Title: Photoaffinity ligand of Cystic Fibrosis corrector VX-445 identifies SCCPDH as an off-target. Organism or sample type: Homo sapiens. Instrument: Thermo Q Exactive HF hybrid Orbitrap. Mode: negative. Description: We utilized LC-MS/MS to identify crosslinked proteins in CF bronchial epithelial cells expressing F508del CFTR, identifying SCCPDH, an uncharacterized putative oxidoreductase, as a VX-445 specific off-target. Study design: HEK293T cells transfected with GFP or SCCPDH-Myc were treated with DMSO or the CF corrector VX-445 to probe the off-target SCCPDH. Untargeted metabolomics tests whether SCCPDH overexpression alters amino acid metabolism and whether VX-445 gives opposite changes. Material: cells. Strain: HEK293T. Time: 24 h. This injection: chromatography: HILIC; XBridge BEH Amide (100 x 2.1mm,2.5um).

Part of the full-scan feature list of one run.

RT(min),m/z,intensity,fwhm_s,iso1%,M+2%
2.02,213.916,8.2e4,9,-,-
2.02,248.893,3.8e4,7,-,-
2.02,241.892,2.5e4,4,-,-
2.02,248.080,2.4e4,17,-,-
2.02,243.892,4.6e4,4,-,-
2.02,209.949,2.8e4,7,-,-
2.03,249.892,9.4e4,10,-,-
2.03,170.884,3.1e4,13,-,-
2.04,336.879,3.4e4,7,-,-
2.04,243.907,4.5e4,4,-,-
2.04,310.967,2.5e4,6,-,-
2.04,106.041,1.5e5,1,-,-
2.04,497.168,4.3e4,20,29,-
2.04,212.884,3.6e4,13,-,-
2.05,590.381,3.6e4,10,-,-
2.05,124.890,3.1e4,11,-,-
2.06,168.886,1.0e5,13,-,-
2.07,216.877,1.7e5,13,-,-
2.07,224.909,2.4e4,7,-,-
2.07,122.893,1.0e5,13,-,-
2.08,186.897,3.1e4,9,-,-
2.08,216.880,2.4e4,5,-,-
2.10,197.807,4.8e4,5,-,-
2.11,190.054,2.2e5,5,9,5
2.11,106.041,1.0e5,1,-,-
2.11,136.862,4.3e4,8,-,-
2.11,195.810,3.3e4,6,-,-
2.11,132.867,1.6e5,6,-,-
2.11,187.860,1.1e5,4,-,-
2.11,189.858,7.1e4,4,-,-
2.11,141.867,4.3e4,4,-,-
2.11,400.014,3.3e4,3,-,-
2.11,143.864,2.7e4,3,-,-
2.11,181.050,5.8e4,10,-,-
2.12,135.010,4.8e4,2,-,-
2.12,303.081,3.8e4,3,-,-
2.12,370.995,2.6e4,5,-,-
2.13,106.041,8.4e4,1,-,-
2.13,333.092,2.2e4,12,-,-
2.13,188.092,1.2e5,6,10,-
2.13,307.096,2.6e4,2,-,-
2.13,332.096,2.5e4,3,-,-
2.14,322.077,2.3e4,4,-,-
2.14,286.091,4.9e4,5,-,-
2.14,146.082,3.4e4,4,-,-
2.14,80.965,3.2e4,4,-,-
2.14,437.214,6.1e4,3,-,-
2.14,160.935,4.2e4,10,-,-
2.14,88.040,3.4e4,5,-,-
2.14,152.116,2.5e4,5,-,-
2.15,288.107,7.5e4,4,-,-
2.15,179.014,3.7e4,2,-,-
2.15,243.103,6.5e4,4,-,-
2.15,332.114,5.5e4,4,-,-
2.16,287.111,3.5e4,4,-,-
2.16,135.010,9.9e4,2,-,-
2.17,331.118,4.2e4,4,-,-
2.18,104.021,2.4e5,2,-,-
2.18,106.041,1.3e5,1,-,-
2.19,133.011,2.0e5,3,-,-
2.19,135.010,1.2e5,2,-,-
2.21,135.010,1.2e5,1,-,-
2.21,161.006,2.8e4,12,-,-
2.21,203.015,1.9e5,3,-,-
2.21,132.015,1.2e5,8,-,-
2.21,174.024,6.4e4,12,-,-
2.21,221.023,3.9e4,14,-,-
2.22,151.022,1.0e5,12,-,-
2.22,217.050,3.3e4,10,-,-
2.22,129.020,4.8e4,4,-,-
2.23,115.039,2.3e5,4,-,-
2.23,176.038,7.5e4,8,-,-
2.23,318.028,2.7e4,13,-,-
2.23,222.025,2.3e4,14,-,-
2.23,202.019,2.2e5,4,-,-
2.23,130.016,2.0e5,13,-,-
2.23,220.029,8.0e4,11,-,-
2.24,201.022,8.6e4,10,-,-
2.24,231.016,5.5e4,8,-,-
2.24,276.020,4.6e4,9,-,-
2.24,260.045,3.4e4,8,-,-
2.24,307.041,3.4e4,8,-,-
2.24,275.018,2.6e4,8,-,-
2.24,216.038,2.4e4,9,-,-
2.24,218.031,1.7e5,7,-,-
2.24,217.035,8.9e4,10,-,-
2.24,176.022,7.0e4,11,-,-
2.24,103.024,5.5e4,11,-,-
2.24,245.030,4.4e4,10,-,-
2.24,219.030,2.8e4,11,-,-
2.25,203.015,2.2e5,7,-,-
2.25,221.026,7.9e4,11,-,-
2.25,175.020,7.2e4,10,-,-
2.25,179.015,4.8e4,1,-,-
2.25,305.049,4.1e4,9,-,-
2.25,262.038,1.5e5,9,-,-
2.25,247.028,1.4e5,11,-,-
2.25,89.005,1.2e5,16,-,-
2.25,306.045,5.8e4,8,-,-
2.25,150.026,4.2e4,11,-,-
2.25,274.021,3.2e4,9,-,-
2.25,290.033,3.2e4,8,-,-
2.25,173.027,2.6e4,10,-,-
2.25,232.012,1.9e5,9,-,-
2.25,219.027,1.5e5,10,-,-
2.25,135.010,1.3e5,1,-,-
2.25,263.034,1.0e5,9,-,-
2.25,231.011,2.8e4,8,-,-
2.25,129.036,2.2e4,11,-,-
2.26,177.019,9.1e4,11,-,-
2.26,277.016,4.7e4,8,-,-
2.26,219.033,2.9e4,10,-,-
2.26,202.024,2.8e4,1,-,-
2.26,136.862,2.4e4,1,-,-
2.26,187.003,2.4e4,7,-,-
2.26,202.019,2.2e5,3,-,-
2.26,261.042,9.9e4,8,-,-
2.26,246.026,9.3e4,10,-,-
2.26,247.023,6.9e4,9,-,-
2.26,166.050,6.4e4,18,-,-
2.26,103.040,6.1e4,14,-,-
2.26,574.395,4.8e4,21,-,-
2.27,157.015,1.1e5,12,-,-
2.27,129.020,5.1e4,8,-,-
2.27,230.014,2.6e4,10,-,-
2.27,526.166,9.6e4,8,30,-
2.27,207.018,4.0e4,12,-,-
2.28,135.010,1.3e5,3,-,-
2.28,179.014,5.2e4,4,-,-
2.28,116.999,4.0e4,14,-,-
2.28,206.021,3.2e4,10,-,-
2.29,205.009,2.2e4,3,-,-
2.29,573.391,1.6e5,22,-,-
2.29,220.027,4.8e4,14,-,-
2.29,134.014,3.1e4,15,-,-
2.29,88.009,3.0e4,16,-,-
2.29,202.024,2.6e4,2,-,-
2.29,116.035,6.6e4,4,-,-
2.29,137.035,3.5e4,6,-,-
2.30,202.019,1.9e5,3,-,-
2.30,220.065,2.8e4,6,-,-
2.30,164.983,2.4e4,16,-,-
2.31,136.862,2.8e4,3,-,-
2.31,205.020,2.5e4,3,-,-
2.32,93.046,2.5e4,5,-,-
2.32,124.121,5.6e4,5,-,-
2.33,106.041,1.1e5,2,-,-
2.34,73.029,3.0e4,11,-,-
2.35,138.987,2.6e4,18,-,-
2.35,230.033,7.0e4,9,-,-
2.35,178.018,5.0e4,18,-,-
2.36,133.009,3.9e4,18,-,-
2.36,231.029,8.7e4,9,-,-
2.37,135.010,9.3e4,2,-,-
2.38,179.014,5.9e4,4,-,-
2.38,136.862,3.3e4,5,-,-
2.38,162.838,3.8e4,10,-,-
2.38,107.012,2.2e4,13,-,-
2.39,106.041,7.8e4,1,-,-
2.40,160.841,3.9e4,9,-,-
2.40,135.010,8.3e4,3,-,-
2.41,106.041,7.1e4,2,-,-
2.41,173.045,6.2e4,7,-,-
2.41,132.012,3.2e4,18,-,-
2.43,161.024,3.3e4,2,-,-
2.43,201.042,9.8e4,1,-,-
2.43,247.042,4.3e4,1,-,-
2.43,246.045,4.0e4,1,-,-
2.44,159.027,1.5e5,2,-,-
2.44,133.031,1.1e5,2,-,-
2.44,158.031,7.9e4,2,-,-
2.44,237.005,6.8e4,2,-,-
2.44,177.038,5.0e4,1,-,-
2.44,171.946,4.1e4,2,-,-
2.44,204.034,4.0e4,2,-,-
2.44,236.009,3.2e4,3,-,-
2.44,178.037,2.5e4,2,-,-
2.44,176.041,2.4e4,1,-,-
2.44,132.034,2.3e4,1,-,-
2.44,114.024,2.3e5,1,-,-
2.44,201.038,1.6e5,1,-,-
2.44,275.056,6.6e4,2,-,-
2.44,274.060,4.8e4,2,-,-
2.44,179.033,4.5e4,2,-,-
2.44,259.044,3.4e4,2,-,-
2.45,231.049,3.8e4,3,-,-
2.45,233.044,1.4e5,4,-,-
2.46,145.050,7.2e4,7,-,-
2.46,232.048,6.7e4,3,-,-
2.46,527.015,2.4e4,3,-,-
2.46,335.014,2.6e4,2,-,-
2.47,187.034,5.7e4,2,-,-
2.47,162.029,3.1e4,2,-,-
2.47,244.971,3.0e4,2,-,-
2.47,497.025,2.9e4,2,-,-
2.47,233.004,2.7e4,4,-,-
2.48,448.180,1.1e5,5,-,-
2.48,786.531,6.0e4,11,-,-
2.48,205.052,4.2e4,1,-,-
2.48,299.056,2.6e4,3,-,-
2.48,761.519,7.2e4,6,-,-
2.48,485.338,5.6e4,13,-,-
2.48,387.026,4.5e4,5,-,-
2.48,337.029,4.2e4,4,-,-
2.48,298.996,2.7e4,2,-,-
2.49,135.026,1.8e5,18,-,-
2.49,188.949,6.6e4,5,-,-
2.49,308.998,6.3e4,1,-,-
2.49,180.989,5.9e4,1,-,-
2.49,433.012,4.6e4,3,-,-
2.49,401.006,4.0e4,6,-,-
2.49,326.989,3.4e4,2,-,-
2.49,283.030,3.2e4,2,-,-
2.49,325.008,6.4e4,7,-,-
2.49,447.184,6.3e4,5,-,-
2.49,230.988,4.5e4,2,-,-
2.49,487.020,4.0e4,13,-,-
2.49,162.998,3.8e4,5,-,-
2.49,753.543,3.2e4,3,-,-
2.50,232.975,1.8e5,13,-,-
2.50,437.023,4.5e4,4,-,-
2.50,116.023,4.5e4,6,-,-
2.50,760.515,1.3e5,8,-,-
2.50,89.232,1.0e5,6,-,-
2.50,788.546,9.9e4,6,-,-
2.50,276.992,4.7e4,7,-,-
2.50,239.004,3.8e4,4,-,-
2.50,231.967,1.4e5,8,-,-
2.50,134.030,5.7e4,8,-,-
2.50,202.041,5.4e4,9,-,-
2.50,358.995,4.7e4,3,-,-
2.50,418.996,4.7e4,4,-,-
2.51,71.014,2.0e5,7,-,-
2.51,88.817,1.1e5,7,-,-
2.51,355.020,7.6e4,3,-,-
2.51,451.003,4.2e4,5,-,-
2.51,421.012,3.5e4,3,-,-
2.51,87.009,2.4e5,9,-,-
2.52,291.007,9.5e4,26,-,-
2.52,789.550,6.3e4,8,-,-
2.52,483.008,4.3e4,5,-,-
2.52,885.552,1.5e5,10,-,-
2.52,236.971,6.0e4,4,-,-
2.52,186.994,4.8e4,8,-,-
2.52,223.000,3.9e4,2,-,-
2.52,194.993,3.5e4,4,-,-
2.53,323.007,7.2e4,8,-,-
2.53,339.008,7.2e4,4,-,-
2.53,221.012,1.2e5,10,-,-
2.53,160.029,7.6e4,7,-,-
2.53,336.993,6.2e4,6,-,-
2.53,469.029,5.6e4,2,-,-
2.53,485.338,4.4e4,2,-,-
2.54,89.019,1.6e5,5,-,-
2.54,192.998,9.2e4,9,-,-
2.54,144.959,5.3e4,10,-,-
2.54,103.003,4.9e4,9,-,-
2.54,192.989,5.2e4,3,-,-
2.54,188.997,4.1e4,3,-,-
2.54,270.976,3.7e4,3,-,-
2.54,239.003,3.4e4,5,-,-
2.54,515.015,3.4e4,4,-,-
2.55,229.952,1.1e5,45,-,-
2.55,234.976,1.0e5,7,-,-
2.55,252.088,6.1e4,4,-,-
2.55,305.023,4.7e4,9,-,-
2.55,349.013,3.9e4,4,-,-
2.55,886.555,8.3e4,9,-,-
2.55,226.995,6.0e4,29,-,-
2.55,288.986,5.0e4,12,-,-
2.56,155.951,7.1e4,20,-,-
2.56,373.010,6.5e4,41,-,-
2.56,368.999,5.8e4,10,-,-
2.56,415.021,3.5e4,8,-,-
2.56,391.001,5.4e4,7,-,-
2.56,449.006,4.4e4,2,-,-
2.56,116.995,4.1e4,12,-,-
2.56,497.025,3.0e4,2,-,-
2.56,565.012,2.4e4,4,-,-
2.57,218.988,5.7e4,5,-,-
2.57,337.029,4.0e4,8,-,-
2.57,481.013,3.9e4,5,-,-
2.57,479.034,3.4e4,8,-,-
2.57,521.007,2.3e4,2,-,-
2.57,358.995,4.4e4,5,-,-
2.57,154.992,3.6e4,8,-,-
2.57,130.992,6.1e4,38,-,-
2.57,180.989,4.8e4,3,-,-
2.57,240.990,4.0e4,4,-,-
2.57,305.003,3.0e4,8,-,-
2.57,471.009,2.2e4,2,-,-
2.58,501.036,4.7e4,4,-,-
2.58,419.033,4.4e4,3,-,-
2.58,301.012,4.0e4,11,-,-
2.58,118.992,3.3e4,2,-,-
2.58,194.988,4.9e4,12,-,-
2.58,244.968,4.4e4,12,-,-
2.58,224.998,3.8e4,4,-,-
2.58,175.061,3.2e4,4,-,-
2.58,417.017,3.0e4,16,-,-
2.58,202.993,2.7e4,4,-,-
2.59,99.926,6.5e4,26,-,-
2.59,319.002,4.5e4,14,-,-
2.59,387.026,4.3e4,6,-,-
2.59,268.986,3.8e4,9,-,-
2.59,206.988,3.2e4,2,-,-
2.59,334.997,2.9e4,3,-,-
2.59,408.993,2.8e4,3,-,-
2.59,413.025,2.6e4,9,-,-
2.59,569.024,2.6e4,7,-,-
2.59,529.031,2.5e4,16,-,-
2.59,888.571,4.9e4,8,-,-
2.59,505.011,4.0e4,3,-,-
2.59,317.007,3.7e4,3,-,-
2.59,403.001,2.6e4,9,-,-
2.60,397.011,3.4e4,2,-,-
2.60,300.992,3.2e4,15,-,-
2.60,285.000,3.2e4,2,-,-
2.60,533.006,2.9e4,2,-,-
2.60,207.005,2.8e4,7,-,-
2.60,499.021,2.3e4,2,-,-
2.60,289.012,4.3e4,3,-,-
2.60,435.007,3.4e4,4,-,-
2.60,473.005,3.2e4,5,-,-
2.60,320.998,3.2e4,5,-,-
2.60,253.010,2.3e4,16,-,-
2.60,561.037,2.4e4,19,-,-
2.61,887.567,1.0e5,9,-,-
2.61,579.028,3.7e4,5,-,-
2.61,383.015,3.6e4,6,-,-
2.61,413.005,3.5e4,3,-,-
2.61,196.072,2.9e4,4,-,-
2.61,244.971,2.5e4,9,-,-
2.61,583.040,2.5e4,3,-,-
2.61,205.052,2.5e4,3,-,-
2.61,234.983,2.4e4,3,-,-
2.61,363.009,2.3e4,24,-,-
2.61,499.004,2.3e4,12,-,-
2.61,168.066,1.2e5,15,-,-
2.61,78.919,5.2e4,11,-,-
2.61,418.996,3.2e4,5,-,-
2.61,563.016,3.0e4,4,-,-
2.61,194.993,3.0e4,8,-,-
2.61,264.991,2.6e4,18,-,-
2.62,351.009,6.0e4,12,-,-
2.62,150.055,3.8e4,10,-,-
2.62,384.994,3.3e4,3,-,-
2.62,859.536,3.1e4,8,-,-
2.62,270.976,3.0e4,3,-,-
2.62,449.023,3.0e4,6,-,-
2.62,353.024,2.9e4,6,-,-
2.62,230.989,2.8e4,4,-,-
2.62,307.002,3.4e4,5,-,-
2.62,399.010,3.3e4,8,-,-
2.63,455.014,4.2e4,17,-,-
2.63,463.003,3.0e4,4,-,-
2.63,467.014,2.9e4,16,-,-
2.63,601.030,2.5e4,7,-,-
2.63,118.992,2.5e4,18,-,-
2.63,190.949,2.2e4,7,-,-
2.63,189.040,3.2e4,7,-,-
2.63,255.006,2.5e4,9,-,-
2.63,641.026,2.3e4,3,-,-
2.64,80.917,7.4e4,11,-,-
2.64,433.012,4.6e4,7,-,-
2.64,459.028,3.1e4,3,-,-
2.64,430.996,2.5e4,3,-,-
2.64,174.998,2.4e4,16,-,-
2.64,272.997,2.4e4,7,-,-
2.64,397.030,2.3e4,11,-,-
2.64,469.029,4.5e4,9,-,-
2.64,385.011,3.1e4,6,-,-
2.64,513.019,2.9e4,11,-,-
2.64,204.989,2.9e4,5,-,-
2.64,411.009,2.6e4,5,-,-
2.64,287.012,2.6e4,6,-,-
2.64,236.995,2.4e4,6,-,-
2.64,265.011,2.4e4,9,-,-
2.64,205.009,2.3e4,1,-,-
2.64,71.014,6.6e4,4,-,-
2.64,495.029,3.4e4,7,-,-
2.64,500.999,2.5e4,13,-,-
2.64,481.030,2.4e4,13,-,-
2.64,533.006,2.4e4,12,-,-
2.64,220.767,2.3e4,8,-,-
2.65,223.000,3.4e4,62,-,-
2.65,380.999,2.5e4,12,-,-
2.65,322.994,2.5e4,2,-,-
2.65,223.008,2.4e4,3,-,-
2.65,222.765,6.6e4,8,-,-
2.65,224.763,5.0e4,10,-,-
2.65,451.002,3.3e4,9,-,-
2.65,348.993,2.7e4,11,-,-
2.66,178.815,7.5e4,13,-,-
2.66,417.000,3.4e4,9,-,-
2.66,453.018,3.0e4,17,-,-
2.66,479.016,2.7e4,12,-,-
2.66,259.063,2.7e4,6,-,-
2.66,437.023,5.0e4,19,-,-
2.66,321.018,3.1e4,9,-,-
